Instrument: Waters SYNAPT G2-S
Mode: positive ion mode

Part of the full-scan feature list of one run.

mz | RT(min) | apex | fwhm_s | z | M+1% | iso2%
952.749 | 13.28 | 2.6e2 | 6 | - | - | -
301.280 | 13.28 | 2.4e2 | 3 | - | - | -
957.755 | 13.28 | 2.2e2 | 6 | - | - | -
909.702 | 13.29 | 4.5e2 | 3 | - | - | -
658.507 | 13.29 | 2.6e2 | 3 | - | - | -
324.326 | 13.30 | 4.6e2 | 8 | - | - | -
927.738 | 13.30 | 3.9e2 | 6 | - | - | -
774.590 | 13.30 | 3.4e2 | 5 | - | - | -
469.388 | 13.30 | 3.2e2 | 2 | - | - | -
730.566 | 13.30 | 3.1e2 | 3 | - | - | -
333.280 | 13.30 | 2.9e2 | 8 | - | - | -
834.612 | 13.30 | 2.7e2 | 6 | - | - | -
576.513 | 13.30 | 2.3e2 | 4 | - | - | -
945.701 | 13.30 | 2.2e2 | 5 | - | - | -
839.605 | 13.31 | 3.1e2 | 7 | - | - | -
985.734 | 13.31 | 2.9e2 | 8 | - | - | -
286.339 | 13.31 | 5.2e2 | 5 | - | - | -
319.284 | 13.31 | 4.3e2 | 7 | - | - | -
883.704 | 13.31 | 4.0e2 | 4 | - | - | -
967.716 | 13.31 | 3.8e2 | 3 | - | - | -
413.266 | 13.31 | 3.8e2 | 5 | - | - | -
963.794 | 13.31 | 3.5e2 | 12 | - | - | -
801.581 | 13.31 | 3.1e2 | 5 | - | - | -
479.375 | 13.31 | 3.0e2 | 3 | - | - | -
933.538 | 13.31 | 5.7e2 | 5 | - | - | -
514.373 | 13.31 | 4.8e2 | 4 | - | - | -
956.758 | 13.31 | 3.5e2 | 6 | - | - | -
969.726 | 13.31 | 3.5e2 | 14 | - | - | -
955.711 | 13.31 | 3.2e2 | 3 | - | - | -
617.546 | 13.31 | 2.5e2 | 4 | - | - | -
888.736 | 13.31 | 2.5e2 | 4 | - | - | -
790.589 | 13.31 | 2.3e2 | 5 | - | - | -
616.501 | 13.31 | 2.3e2 | 4 | - | - | -
369.347 | 13.32 | 5.4e2 | 5 | - | - | -
945.782 | 13.32 | 5.1e2 | 4 | - | - | -
725.512 | 13.32 | 5.0e2 | 5 | - | - | -
325.217 | 13.32 | 4.1e2 | 3 | - | - | -
343.295 | 13.32 | 3.7e2 | 6 | - | - | -
759.573 | 13.32 | 2.8e2 | 4 | - | - | -
659.487 | 13.32 | 2.7e2 | 4 | - | - | -
